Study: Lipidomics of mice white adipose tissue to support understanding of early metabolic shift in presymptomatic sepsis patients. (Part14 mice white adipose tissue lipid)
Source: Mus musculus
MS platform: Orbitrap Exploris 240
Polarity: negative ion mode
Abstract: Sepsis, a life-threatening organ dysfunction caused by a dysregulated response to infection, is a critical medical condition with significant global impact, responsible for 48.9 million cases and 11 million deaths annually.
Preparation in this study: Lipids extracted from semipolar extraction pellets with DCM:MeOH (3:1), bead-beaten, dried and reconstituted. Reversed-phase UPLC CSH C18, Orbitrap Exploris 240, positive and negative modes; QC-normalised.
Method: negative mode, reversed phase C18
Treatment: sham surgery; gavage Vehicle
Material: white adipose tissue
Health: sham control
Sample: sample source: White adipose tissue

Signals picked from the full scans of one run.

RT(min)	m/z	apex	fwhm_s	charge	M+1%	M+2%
4.54	504.135	1.6e5	15	-	-	-
4.54	512.166	1.6e5	14	1	34	39
4.55	692.247	9.3e5	5	1	37	85
4.55	702.275	7.0e5	4	1	43	67
4.55	953.122	6.3e5	7	1	85	75
4.55	696.242	2.6e5	5	1	41	21
4.55	693.379	2.4e5	4	1	46	-
4.55	239.903	1.7e5	14	-	-	-
4.56	519.103	9.4e5	7	1	51	30
4.56	789.144	6.7e5	4	1	71	57
4.56	655.159	2.8e5	7	-	-	-
4.56	715.125	2.2e5	7	1	58	41
4.56	807.154	1.6e5	5	1	77	48
4.57	662.476	1.8e5	5	1	46	-
4.58	669.120	7.2e5	8	1	64	-
4.58	774.021	3.4e5	3	1	58	77
4.59	755.097	3.2e5	3	1	53	43
4.59	763.992	1.7e5	4	1	67	99
4.60	205.840	4.7e5	39	-	-	-
4.61	640.435	2.6e5	6	1	43	-
4.61	671.122	1.8e5	4	1	40	-
4.62	579.070	6.9e5	7	1	55	39
4.62	714.450	2.4e5	6	1	51	25
4.63	686.476	5.7e5	5	1	41	-
4.63	858.087	2.6e5	6	1	71	55
4.64	263.889	1.6e5	14	-	-	-
4.66	572.189	6.4e5	5	1	32	93
4.66	855.502	4.2e5	5	1	55	20
4.66	582.218	2.8e5	5	1	32	68
4.66	299.002	2.5e5	39	-	-	-
4.66	341.049	1.7e5	8	-	-	-
4.66	576.182	1.7e5	5	1	35	-
4.66	501.360	1.7e5	5	1	34	-
4.67	261.892	2.6e5	39	-	-	-
4.67	826.485	2.5e5	5	1	44	-
4.69	735.529	4.3e5	7	1	42	-
4.70	695.129	1.6e5	3	-	-	-
4.71	921.029	6.1e5	10	-	-	-
4.71	731.066	4.1e5	5	1	59	56
4.71	880.061	3.9e5	10	1	66	-
4.71	754.502	2.6e5	5	-	-	-
4.71	937.099	1.9e5	2	-	-	-
4.72	897.080	9.9e5	11	-	-	-
4.72	944.065	7.0e5	9	1	60	-
4.72	943.068	5.6e5	9	-	-	-
4.72	923.027	4.3e5	9	-	-	-
4.72	953.096	3.3e5	8	1	74	-
4.72	907.060	3.2e5	10	-	-	-
4.72	789.144	2.2e5	4	-	-	-
4.72	960.072	2.1e5	3	-	-	-
4.73	849.084	2.7e5	6	-	-	-
4.73	845.164	2.4e5	8	-	-	-
4.73	941.147	2.3e5	8	-	-	-
4.74	857.116	4.0e5	6	1	77	-
4.74	879.156	2.9e5	7	-	-	-
4.74	889.172	2.8e5	6	-	-	-
4.74	917.174	2.5e5	8	-	-	-
4.75	203.074	6.3e5	5	-	-	-
4.75	890.091	4.1e5	10	-	-	-
4.75	915.191	4.1e5	8	1	67	-
4.75	970.100	3.8e5	6	-	-	-
4.75	783.187	3.4e5	4	-	-	-
4.75	924.143	3.2e5	5	1	79	-
4.75	784.189	2.8e5	4	-	-	-
4.75	906.062	2.6e5	8	-	-	-
4.75	298.047	2.5e5	6	-	-	-
4.75	507.121	1.9e5	6	-	-	-
4.76	828.196	6.3e5	5	-	-	-
4.76	871.184	5.6e5	8	1	68	-
4.76	847.087	5.0e5	5	1	52	-
4.76	201.071	3.8e5	6	-	-	-
4.76	837.174	3.6e5	6	1	53	72
4.76	227.495	3.1e5	5	-	-	-
4.76	243.053	3.1e5	5	-	-	-
4.76	972.101	3.0e5	6	-	-	-
4.76	200.802	2.1e5	3	-	-	-
4.76	823.533	1.8e5	4	-	-	-
4.77	920.030	8.9e5	10	-	-	-
4.77	952.095	4.2e5	9	-	-	-
4.77	804.100	3.6e5	5	-	-	-
4.77	581.140	3.6e5	6	-	-	-
4.77	824.185	2.9e5	6	-	-	-
4.77	847.160	2.7e5	7	-	-	-
4.77	859.113	2.3e5	7	-	-	-
4.77	508.876	1.8e5	18	-	-	-
4.77	846.164	1.7e5	5	-	-	-
4.79	888.050	1.0e6	10	1	58	-
4.79	942.066	6.4e5	10	-	-	-
4.79	922.027	6.2e5	9	-	-	-
4.79	923.142	3.9e5	8	-	-	-
4.79	960.071	3.0e5	4	-	-	-
4.79	900.118	3.0e5	7	-	-	-
4.79	908.061	2.8e5	6	-	-	-
4.79	850.085	2.6e5	6	-	-	-
4.79	971.101	2.3e5	8	-	-	-
4.79	910.074	1.8e5	6	-	-	-
4.79	962.070	1.7e5	7	-	-	-
4.80	918.032	5.9e5	9	1	85	-
4.80	898.080	4.6e5	10	1	51	-
4.80	891.090	3.9e5	10	-	-	-
